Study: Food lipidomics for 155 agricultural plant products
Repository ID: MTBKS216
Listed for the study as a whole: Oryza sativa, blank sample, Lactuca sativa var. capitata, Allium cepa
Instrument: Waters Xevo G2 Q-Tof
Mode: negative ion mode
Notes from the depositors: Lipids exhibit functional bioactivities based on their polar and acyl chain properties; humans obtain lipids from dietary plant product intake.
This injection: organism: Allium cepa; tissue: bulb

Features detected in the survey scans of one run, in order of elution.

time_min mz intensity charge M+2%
3.16 696.470 3.1e2 - -
3.16 101.937 2.2e2 - -
3.17 255.822 4.8e2 - -
3.17 142.881 2.0e2 - -
3.18 693.441 4.4e2 - -
3.18 106.039 2.2e2 - -
3.18 694.462 3.0e2 - -
3.18 159.974 2.7e2 - -
3.18 153.872 2.3e2 - -
3.19 672.466 2.3e2 - -
3.20 261.890 4.8e2 - -
3.20 199.804 4.0e2 - -
3.20 144.878 3.1e2 - -
3.20 320.713 3.6e2 - -
3.20 144.923 2.3e2 - -
3.20 693.455 6.1e2 - -
3.20 160.841 2.6e2 - -
3.20 116.929 2.0e2 - -
3.21 322.716 6.1e2 - -
3.23 671.460 6.7e2 - -
3.23 142.879 2.6e2 - -
3.23 670.446 4.0e2 - -
3.23 134.034 2.9e2 - -
3.24 598.390 4.1e2 - -
3.24 144.883 2.6e2 - -
3.25 695.461 4.8e2 - -
3.25 160.845 3.6e2 - -
3.25 124.050 4.8e2 - -
3.25 106.041 2.0e2 - -
3.26 299.870 3.6e2 - -
3.26 672.473 2.9e2 - -
3.26 199.802 4.6e2 - -
3.26 121.039 2.7e2 - -
3.27 101.932 2.8e2 - -
3.28 255.824 5.0e2 - -
3.28 619.414 5.5e2 - -
3.28 694.447 3.0e2 - -
3.28 257.819 4.8e2 - -
3.28 789.406 4.4e2 - -
3.28 223.839 2.1e2 - -
3.28 167.879 1.9e2 - -
3.29 101.935 2.0e2 - -
3.29 125.035 1.8e2 - -
3.29 730.506 1.8e2 - -
3.29 320.713 2.8e2 - -
3.30 169.872 3.0e2 - -
3.30 160.841 3.6e2 - -
3.30 322.711 2.5e2 - -
3.30 261.894 4.5e2 - -
3.31 255.820 6.4e2 - -
3.31 197.806 6.3e2 - -
3.31 697.492 2.9e2 - -
3.31 318.724 2.4e2 - -
3.31 134.038 2.1e2 - -
3.31 694.449 3.0e2 - -
3.31 199.805 2.6e2 - -
3.32 116.926 2.3e2 - -
3.32 692.422 3.6e2 - -
3.32 634.465 2.6e2 - -
3.33 769.364 3.5e2 - -
3.33 695.468 3.3e2 - -
3.33 197.809 5.7e2 - -
3.33 670.453 4.7e2 - -
3.33 148.054 1.9e2 - -
3.34 263.883 3.9e2 - -
3.34 136.051 2.8e2 - -
3.34 101.932 3.7e2 - -
3.35 159.979 2.5e2 - -
3.35 283.260 5.4e2 - -
3.35 162.837 1.8e2 - -
3.36 137.008 5.5e2 - -
3.36 255.815 2.7e2 - -
3.37 123.057 2.0e2 - -
3.38 638.421 5.4e2 - -
3.38 767.417 3.2e2 - -
3.41 320.711 1.9e2 - -
3.42 665.451 3.8e2 - -
3.42 148.051 2.2e2 - -
3.43 160.842 2.1e2 - -
3.44 770.422 2.7e2 - -
3.44 174.954 2.2e2 - -
3.45 144.880 4.4e2 - -
3.45 322.713 3.8e2 - -
3.45 672.475 2.3e2 - -
3.45 223.841 3.1e2 - -
3.45 261.894 2.6e2 - -
3.45 730.509 1.9e2 - -
3.45 720.483 1.9e2 - -
3.45 196.887 2.3e2 - -
3.46 1054.615 4.8e2 - -
3.46 199.805 3.9e2 - -
3.47 199.800 4.9e2 - -
3.47 322.719 3.3e2 - -
3.48 697.476 3.6e2 - -
3.48 750.529 2.2e2 - -
3.48 844.502 1.8e2 - -
3.48 694.457 2.8e2 - -
3.48 220.845 2.2e2 - -
3.48 144.883 2.0e2 - -
3.49 162.837 1.8e2 - -
3.49 257.819 2.9e2 - -
3.49 755.506 2.1e2 - -
3.50 753.512 4.3e2 - -
3.50 142.884 2.9e2 - -
3.50 297.866 2.7e2 - -
3.50 876.521 4.1e2 1 -
3.50 971.561 4.1e2 - -
3.50 932.434 2.1e2 - -
3.50 195.811 6.8e2 - -
3.50 814.498 5.9e2 - -
3.50 754.505 5.2e2 - -
3.50 740.517 2.3e2 - -
3.50 134.031 2.2e2 - -
3.51 973.557 2.9e2 - -
3.51 160.840 4.0e2 - -
3.51 896.378 2.8e2 - -
3.51 106.040 2.0e2 - -
3.52 971.544 4.4e2 - -
3.52 876.509 6.5e2 - -
3.52 255.822 4.5e2 - -
3.52 1034.553 2.5e2 - -
3.53 695.458 4.2e2 - -
3.53 741.472 6.0e2 1 -
3.53 929.475 4.3e2 - -
3.53 153.867 3.0e2 - -
3.54 101.934 2.4e2 - -
3.54 692.429 3.4e2 - -
3.54 182.834 2.5e2 - -
3.55 820.500 5.2e2 - -
3.55 322.713 4.7e2 - -
3.55 399.356 2.2e2 - -
3.55 162.840 2.1e2 - -
3.55 821.483 1.9e2 - -
3.56 261.994 4.2e2 - -
3.56 756.520 3.6e2 - -
3.56 743.481 1.8e2 - -
3.57 158.977 6.4e2 - -
3.57 257.819 3.1e2 - -
3.57 917.478 2.6e2 - -
3.57 860.544 2.3e2 - -
3.57 148.053 1.9e2 - -
3.58 833.518 2.8e2 - -
3.58 778.504 2.1e2 - -
3.58 324.714 3.2e2 - -
3.59 692.429 4.5e2 - -
3.59 320.716 3.8e2 - -
3.59 929.476 2.5e2 - -
3.59 318.715 1.8e2 - -
3.59 144.883 3.7e2 - -
3.59 157.931 1.9e2 - -
3.59 824.525 1.8e2 - -
3.60 767.410 2.5e2 - -
3.60 844.556 3.1e2 - -
3.61 299.867 1.9e2 - -
3.61 123.056 4.8e2 - -
3.61 699.517 3.3e2 - -
3.61 841.524 3.0e2 - -
3.61 782.547 3.7e2 - -
3.61 736.495 2.8e2 - -
3.62 858.514 6.1e2 - -
3.62 195.808 5.4e2 - -
3.62 822.534 3.9e2 - -
3.62 159.974 3.8e2 - -
3.62 693.450 6.3e2 - -
3.62 878.537 6.2e2 1 -
3.62 754.523 5.6e2 1 -
3.62 692.439 2.5e2 - -
3.62 874.489 2.3e2 - -
3.62 788.565 1.9e2 - -
3.63 718.549 6.3e2 1 -
3.63 910.405 6.2e2 - -
3.63 781.543 5.7e2 - -
3.63 485.292 3.7e2 - -
3.63 831.510 3.2e2 - -
3.64 564.405 5.3e2 - -
3.64 806.562 2.2e2 - -
3.65 815.578 6.1e2 - -
3.65 908.393 4.2e2 - -
3.65 821.549 3.2e2 - -
3.66 1472.056 3.5e2 - -
3.66 322.718 3.4e2 - -
3.66 808.512 2.2e2 - -
3.71 935.450 5.0e2 - -
3.71 134.893 2.7e2 - -
3.71 1535.045 1.9e2 1 -
3.72 1563.061 5.2e2 1 -
3.73 974.448 3.1e2 - -
3.74 695.460 5.9e2 - -
3.76 827.526 3.1e2 - -
3.76 904.529 2.7e2 - -
3.76 823.546 2.3e2 - -
3.76 142.878 2.1e2 - -
3.78 874.518 6.6e2 - -
3.78 801.545 4.9e2 - -
3.78 809.494 4.4e2 - -
3.78 800.557 3.2e2 - -
3.78 1482.072 2.8e2 - -
3.78 912.394 2.6e2 - -
3.78 841.539 2.6e2 - -
3.78 1568.070 2.0e2 - -
